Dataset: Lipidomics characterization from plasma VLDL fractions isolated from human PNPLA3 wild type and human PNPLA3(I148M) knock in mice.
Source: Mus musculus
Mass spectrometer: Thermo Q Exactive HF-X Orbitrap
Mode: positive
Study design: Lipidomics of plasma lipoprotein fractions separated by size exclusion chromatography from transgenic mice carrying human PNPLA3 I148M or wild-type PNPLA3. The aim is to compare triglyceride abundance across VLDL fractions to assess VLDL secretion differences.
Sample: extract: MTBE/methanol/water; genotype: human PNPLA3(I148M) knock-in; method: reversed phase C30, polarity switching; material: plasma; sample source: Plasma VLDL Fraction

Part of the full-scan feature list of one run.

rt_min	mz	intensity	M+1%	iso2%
20.30	870.7552	9.6e6	60	21
20.32	894.7552	1.3e7	55	-
20.32	899.7106	2.0e6	54	-
20.32	965.7927	1.2e6	52	-
20.32	997.8028	1.0e6	41	-
20.33	944.7707	5.3e6	69	-
20.36	967.8071	1.3e6	66	23
20.38	901.7254	2.4e6	61	20
20.46	951.7418	5.4e6	68	28
20.48	946.7865	5.8e7	68	25
20.48	1017.8237	4.3e6	66	29
20.48	996.8016	1.9e6	64	-
20.49	920.7710	6.1e7	67	24
20.49	870.7551	1.6e7	59	21
20.49	991.8082	4.2e6	70	30
20.49	875.7107	1.6e6	63	30
20.49	941.7922	1.3e6	51	21
20.51	925.7260	6.0e6	58	-
20.51	973.8052	2.3e6	-	-
20.55	217.1047	1.6e6	-	-
20.57	858.7553	1.2e6	69	-
20.59	343.1726	1.7e6	-	-
20.59	408.3085	1.1e6	-	-
20.64	927.7417	4.9e6	68	23
20.66	922.7866	4.2e7	69	24
20.66	993.8239	3.2e6	62	23
20.68	896.7709	4.3e7	63	-
20.68	901.7261	4.4e6	71	-
20.68	967.8079	2.9e6	69	-
20.70	998.8174	1.2e6	81	38
20.71	972.8018	3.3e6	-	-
20.76	846.7551	2.3e7	60	18
20.76	851.7103	3.0e6	63	21
20.76	917.7918	1.9e6	63	23
20.77	820.7394	2.8e6	66	23
20.82	898.7863	6.7e7	64	22
20.82	903.7414	5.8e6	57	22
20.82	969.8234	4.8e6	67	23
20.83	910.7863	1.0e6	-	-
20.85	872.7711	1.5e8	61	20
20.85	877.7259	1.2e7	61	20
20.85	943.8079	1.0e7	68	28
20.85	893.7002	1.4e6	53	31
20.85	218.1876	1.3e6	22	-
20.85	218.1945	9.8e5	-	-
20.85	939.8123	9.3e5	86	-
20.90	948.8023	2.3e7	69	24
20.90	953.7578	2.0e6	55	19
20.90	972.8008	1.9e6	73	-
20.92	1019.8396	1.6e6	66	29
20.92	700.6311	1.1e6	-	-
20.93	922.7869	5.4e7	64	-
20.93	993.8245	3.2e6	74	-
20.95	927.7419	5.0e6	67	-
20.98	896.7711	7.6e6	63	-
20.98	974.8175	3.0e6	67	-
20.99	886.7866	2.3e6	67	20
21.01	860.7710	3.7e6	67	20
21.02	704.6355	2.0e6	-	-
21.06	929.7575	3.6e6	60	23
21.06	995.8399	2.0e6	71	25
21.08	924.8022	3.1e7	64	23
21.09	903.7420	3.6e6	59	-
21.11	898.7867	3.5e7	63	-
21.11	969.8237	2.3e6	68	-
21.12	951.8201	3.4e6	48	-
21.14	872.7709	5.3e6	70	-
21.17	829.7989	3.0e8	56	17
21.17	900.8362	2.0e7	61	20
21.17	828.7930	2.0e7	-	-
21.17	834.7536	1.6e7	61	18
21.17	570.5469	5.2e6	41	-
21.17	207.4449	2.8e6	20	-
21.17	207.4512	2.4e6	17	-
21.17	872.8413	2.0e6	46	-
21.17	850.7273	2.0e6	50	-
21.17	523.4714	1.9e6	38	-
21.17	856.8088	1.8e6	66	-
21.17	882.8259	1.5e6	76	-
21.17	207.6956	1.5e6	-	-
21.17	885.8230	1.4e6	61	-
21.17	207.7020	1.4e6	-	-
21.17	871.8440	1.2e6	-	-
21.17	833.7462	1.0e6	-	-
21.17	896.8414	9.2e5	-	-
21.18	789.6831	1.2e6	-	-
21.18	899.8317	1.1e6	-	-
21.18	986.9080	9.3e5	71	-
21.21	822.7550	4.6e6	58	21
21.23	900.8007	9.0e7	67	23
21.23	971.8391	6.1e6	71	26
21.23	905.7573	4.8e6	51	22
21.23	225.1952	1.0e6	-	-
21.25	874.7866	2.7e8	63	20
21.25	945.8235	1.9e7	60	23
21.25	879.7414	1.4e7	60	19
21.25	218.6983	2.1e6	16	-
21.25	218.6914	2.1e6	24	-
21.25	895.7158	1.9e6	57	21
21.25	601.5183	1.8e6	39	-
21.25	917.8293	1.7e6	37	-
21.25	218.9421	1.3e6	-	-
21.25	930.8148	1.3e6	50	-
21.25	218.9489	1.3e6	-	-
21.25	575.5032	1.2e6	56	-
21.25	577.5183	1.2e6	42	-
21.25	916.8330	9.6e5	-	-
21.25	875.6889	9.3e5	-	-
21.27	941.8297	1.5e6	79	56
21.30	848.7708	3.9e7	59	18
21.30	926.8165	1.0e7	74	26
21.30	919.8064	2.8e6	59	23
21.31	853.7262	3.3e6	56	18
21.37	976.8338	1.5e6	75	-
21.42	862.7867	3.2e6	65	19
21.42	327.2504	2.2e6	-	-
21.43	950.8179	3.6e6	68	-
21.45	836.7709	1.4e6	56	21
21.47	707.6066	2.9e6	51	13
21.47	343.1726	1.7e6	-	-
21.47	914.8179	1.0e6	69	-
21.49	888.8023	3.9e6	64	25
21.49	924.8021	2.4e6	59	-
21.52	271.1515	2.1e6	-	-
21.52	408.3085	1.1e6	-	-
21.54	952.8323	2.4e6	76	27
21.55	369.3514	8.2e6	31	4
21.55	688.6033	7.3e6	51	13
21.59	926.8179	1.1e7	64	-
21.59	907.7724	3.5e6	63	18
21.61	902.8177	4.9e7	65	22
21.61	973.8548	3.1e6	61	25
21.64	876.8022	1.7e8	61	19
21.64	947.8391	1.0e7	65	21
21.64	881.7569	8.9e6	62	23
21.64	900.8022	4.6e6	69	-
21.64	219.1954	1.6e6	18	-
21.64	219.2023	1.1e6	26	-
21.64	943.8453	1.1e6	62	-
21.64	209.1007	1.0e6	-	-
21.64	219.4462	9.9e5	-	-
21.65	577.5184	2.1e6	40	-
21.65	603.5346	1.3e6	45	-
21.65	424.3632	1.0e6	-	-
21.67	928.8326	1.2e7	67	26
21.67	855.7422	2.1e6	63	17
21.68	850.7865	3.5e7	59	19
21.68	231.1088	4.1e6	-	-
21.68	921.8221	2.7e6	58	19
21.68	999.8703	1.1e6	40	-
21.70	666.6591	1.0e6	-	-
21.71	785.6544	1.4e6	62	25
21.71	697.5922	1.3e6	56	-
21.72	714.6188	1.3e8	55	15
21.72	369.3514	1.1e8	31	4
21.72	824.7706	7.2e6	58	17
21.72	719.5736	4.1e6	51	-
21.72	243.2109	1.3e6	19	-
21.77	245.1244	4.6e6	-	-
21.77	954.8476	1.1e6	79	-
21.77	773.6887	1.0e6	-	-
21.83	327.2504	1.8e6	18	-
21.86	664.6033	3.1e6	55	15
21.86	890.8181	2.8e6	66	21
21.86	707.6068	2.0e6	48	12
21.88	728.6346	4.2e6	53	15
21.88	383.3671	3.3e6	30	-
21.90	864.8019	1.9e6	62	-
21.90	944.8647	1.1e6	70	-
21.91	250.9878	1.2e6	-	-
21.93	701.6195	1.7e7	52	-
21.93	681.6510	5.8e6	43	-
21.93	322.2951	4.0e6	-	-
21.93	228.1959	3.8e6	-	-
21.93	394.3496	2.1e6	-	-
21.93	665.6559	2.0e6	-	-
21.93	410.3477	2.0e6	-	-
21.93	454.3740	1.2e6	31	-
21.93	226.1801	1.0e6	-	-
21.93	658.5968	9.4e5	-	-
21.94	695.5740	6.9e6	53	15
21.94	247.2419	2.7e6	19	-
21.94	203.1796	2.5e6	-	-
21.94	201.1639	2.1e6	-	-
21.94	860.8073	1.7e6	56	-
21.94	423.3451	1.7e6	19	-
21.94	680.4811	1.5e6	-	-
21.94	436.3575	1.5e6	35	-
21.94	261.2576	1.3e6	-	-
21.94	711.5481	1.2e6	33	-
21.94	702.6519	1.1e6	43	-
21.94	305.2473	9.7e5	-	-
21.96	369.3516	4.9e8	29	5
21.96	690.6190	3.0e8	53	14
21.96	243.2109	5.6e6	22	-
21.96	673.5924	5.0e6	61	14
21.96	257.2263	4.3e6	25	-
21.96	259.2420	3.1e6	25	17
21.96	215.1796	2.9e6	24	-
21.96	287.2732	2.8e6	23	-
21.96	761.6559	2.5e6	55	18
21.96	219.2108	2.4e6	17	-
21.96	233.2264	2.4e6	17	-
21.96	391.2840	2.2e6	-	-
21.96	229.1948	2.2e6	-	-
21.96	273.2575	1.8e6	-	-
21.96	217.1951	1.6e6	-	-
21.96	386.3778	1.6e6	-	-
21.96	699.6046	1.5e6	39	-
21.96	313.2886	1.1e6	-	-
21.96	245.2263	9.2e5	-	-
21.97	984.8784	1.7e6	50	-
21.97	657.5933	1.6e6	-	-
21.97	1041.9365	1.1e6	76	-
21.97	838.7864	9.7e5	56	-
21.99	685.6248	9.4e6	45	-
21.99	422.3416	4.9e6	-	-
21.99	438.3790	2.2e6	-	-
21.99	834.7917	2.1e6	45	20
22.00	663.4544	2.2e6	60	-
22.01	366.3214	3.0e6	-	-
22.01	742.6504	1.5e6	60	-
22.01	397.3830	1.3e6	39	-
22.03	930.8492	4.2e6	61	-
22.03	350.3262	1.5e6	-	-
22.03	303.1800	9.9e5	-	-
22.04	716.6344	3.0e6	56	-
22.06	904.8340	1.5e7	63	21
22.07	956.8649	2.6e6	69	27
22.09	936.8422	9.4e5	68	34
22.12	383.3673	1.3e7	31	5
22.12	878.8182	1.2e7	62	19
22.12	704.6349	1.0e7	50	12
22.15	932.8555	9.2e5	-	-
22.16	910.8251	1.8e6	68	-
22.18	852.8025	4.1e6	63	21
22.18	707.6071	2.0e6	46	11
22.18	327.2505	1.9e6	17	-
22.18	343.1727	1.4e6	16	-
22.19	271.1515	1.9e6	-	-
22.19	408.3087	1.1e6	25	-
22.24	397.3830	8.9e6	30	5
22.24	718.6501	6.5e6	53	15
22.28	640.6034	2.8e6	52	-
22.28	349.2947	1.9e6	-	-
22.30	672.5770	2.1e6	26	-
22.30	391.2838	2.0e6	30	-
22.32	369.3515	4.1e8	29	4
22.32	666.6188	2.0e8	49	12
22.32	243.2108	4.3e6	22	-
22.32	257.2262	3.4e6	23	-
22.32	1017.9367	3.0e6	71	31
22.32	215.1795	2.5e6	18	-
22.32	259.2419	2.4e6	21	-
22.32	287.2731	2.4e6	28	-
22.32	663.4541	2.2e6	48	19
22.32	247.2418	1.9e6	24	-
22.32	229.1947	1.9e6	28	-
22.32	219.2107	1.8e6	-	-
22.32	203.1795	1.8e6	20	-
22.32	233.2264	1.8e6	20	-
22.32	680.4810	1.5e6	52	-
22.32	273.2574	1.5e6	27	-
22.32	737.6556	1.4e6	64	-
22.32	649.5928	1.4e6	48	-
22.32	217.1951	1.3e6	-	-
22.32	386.3775	1.2e6	38	-
22.32	261.2576	1.1e6	-	-
22.34	671.5740	4.2e6	-	-
22.34	836.8069	2.0e6	54	-
22.34	201.1638	1.5e6	14	-
22.36	692.6345	1.4e7	56	15
22.36	422.3416	4.7e6	33	6
22.36	305.2685	2.9e6	-	-
22.37	888.8388	2.3e6	68	22
22.43	862.8235	2.9e6	64	20
22.44	932.8652	2.7e6	73	30
22.46	383.3673	8.4e6	30	5
22.46	680.6350	3.9e6	-	-
22.52	906.8496	3.0e6	70	21
22.53	958.8805	9.2e5	-	-
22.56	397.3830	3.4e6	33	-
22.56	694.6508	1.7e6	49	13
22.58	938.8551	1.3e6	72	-
22.61	880.8337	1.5e6	61	23
22.62	271.1515	2.2e6	11	-
22.64	327.2505	2.2e6	19	-
22.64	343.1727	1.8e6	14	-
22.64	1005.8579	1.1e6	74	26
22.65	723.6019	9.4e6	47	13
22.65	707.6069	2.9e6	44	14
22.65	721.5861	9.8e5	45	-
22.65	255.1063	9.2e5	-	-
22.67	408.3087	1.2e6	28	-
22.70	890.8549	1.5e6	-	-
22.74	422.3416	4.6e6	34	6
22.74	339.3451	1.0e6	18	-
22.74	244.1908	9.2e5	-	-
22.76	675.6784	3.4e7	51	13
22.76	1026.9962	3.5e6	76	39
22.76	864.8387	2.5e6	76	28
22.76	663.4541	1.9e6	54	-
22.76	203.1795	1.3e6	15	-
22.77	369.3516	2.4e8	29	4
22.77	243.2109	2.3e6	23	-
22.77	674.6723	2.3e6	-	-
22.77	257.2264	1.9e6	27	-
22.77	259.2420	1.3e6	25	33
22.77	287.2732	1.3e6	21	-
22.77	215.1798	1.2e6	-	-
22.77	247.2420	9.9e5	-	-
22.77	233.2263	9.9e5	-	-
22.77	273.2575	9.2e5	-	-
22.79	668.6347	1.9e7	48	12
22.79	916.8700	2.0e6	64	-
22.79	1019.9531	1.6e6	85	45
22.79	311.0451	1.1e6	-	-
22.80	338.3416	4.1e6	-	-
22.80	391.2840	1.9e6	32	-
22.80	680.4810	1.4e6	42	-
22.80	386.3777	9.6e5	-	-
22.81	303.1801	9.8e5	-	-
22.84	838.8229	1.4e6	67	18
22.86	890.8546	2.3e6	70	24
22.95	383.3672	1.6e6	30	-
22.98	267.1063	5.9e6	-	-
22.99	369.3517	3.9e7	30	4
22.99	642.6193	2.1e6	46	10
23.10	250.1777	1.0e6	-	-
23.11	918.8861	1.6e6	68	25
23.22	892.8701	2.4e6	63	21
23.30	687.6342	1.4e6	-	-
23.35	866.8545	1.2e6	68	20
23.48	205.1296	1.4e6	-	-
23.55	704.6356	2.8e6	-	-
23.61	271.1515	2.5e6	-	-
23.96	703.6314	6.0e6	-	-
23.96	408.3085	1.5e6	-	-
24.20	343.1727	2.0e6	-	-
24.39	253.0907	5.9e6	-	-
24.50	708.6100	2.0e6	-	-
24.50	721.5859	1.1e6	-	-
24.69	1006.8612	1.0e6	-	-
25.07	1005.8578	1.4e6	-	-
25.08	725.6084	1.5e6	-	-
25.19	723.6018	1.2e7	49	-
25.19	707.6067	4.1e6	-	-
25.19	285.1308	1.1e6	-	-
25.23	255.1062	1.0e6	-	-
25.29	303.1175	1.6e6	10	-
25.29	202.1299	1.6e6	-	-
25.30	225.0958	5.7e6	-	-
25.30	327.2504	3.8e6	16	-
25.30	355.2817	1.2e6	22	-
25.32	209.1019	4.9e6	9	-
25.32	208.1194	1.5e6	-	-
25.32	281.1971	1.1e6	-	-
25.33	239.1115	2.1e7	8	-
25.33	201.1347	6.3e6	10	-
25.33	203.1139	6.3e6	8	-
25.33	253.1659	4.1e6	12	-
25.33	217.1047	2.3e6	-	-
25.33	213.1346	2.2e6	11	-
25.33	273.1669	1.9e6	-	-
25.33	371.2768	1.5e6	22	-
25.33	229.1296	1.5e6	-	-
25.33	215.1504	1.3e6	-	-
25.33	206.1038	1.1e6	-	-
25.33	279.2542	9.8e5	-	-
25.35	217.1296	1.6e7	8	3
25.35	239.1501	4.7e6	13	-
25.35	223.1186	1.9e6	-	-
25.35	227.1502	1.7e6	11	-
25.35	241.1659	1.3e6	-	-
25.35	267.1815	1.3e6	-	-
25.35	255.0853	1.2e6	-	-
25.35	267.2179	1.1e6	-	-
25.35	265.1659	1.0e6	-	-
25.35	329.1931	9.4e5	-	-
25.36	225.1347	8.9e6	10	-
25.36	205.1449	3.0e6	13	-
25.36	226.9515	2.8e6	-	-
25.36	315.1775	2.5e6	-	-
25.36	331.1724	2.2e6	10	13
25.36	353.1544	1.7e6	-	-
25.36	285.1669	1.2e6	-	-
25.36	215.1140	1.0e6	-	-
25.36	301.1618	9.3e5	-	-
25.38	211.1554	4.2e7	11	-
25.38	211.1192	7.6e6	10	-
25.38	237.1710	6.5e6	14	-
25.38	223.1554	4.4e6	12	-
25.38	341.1932	4.4e6	12	-
25.38	339.1774	3.0e6	15	-
25.38	207.1605	2.9e6	13	-
25.38	209.1399	2.9e6	11	8
25.38	325.1617	2.8e6	14	-
25.38	353.1931	2.5e6	-	-
25.38	251.1503	2.5e6	11	-
25.38	251.1866	2.1e6	13	-
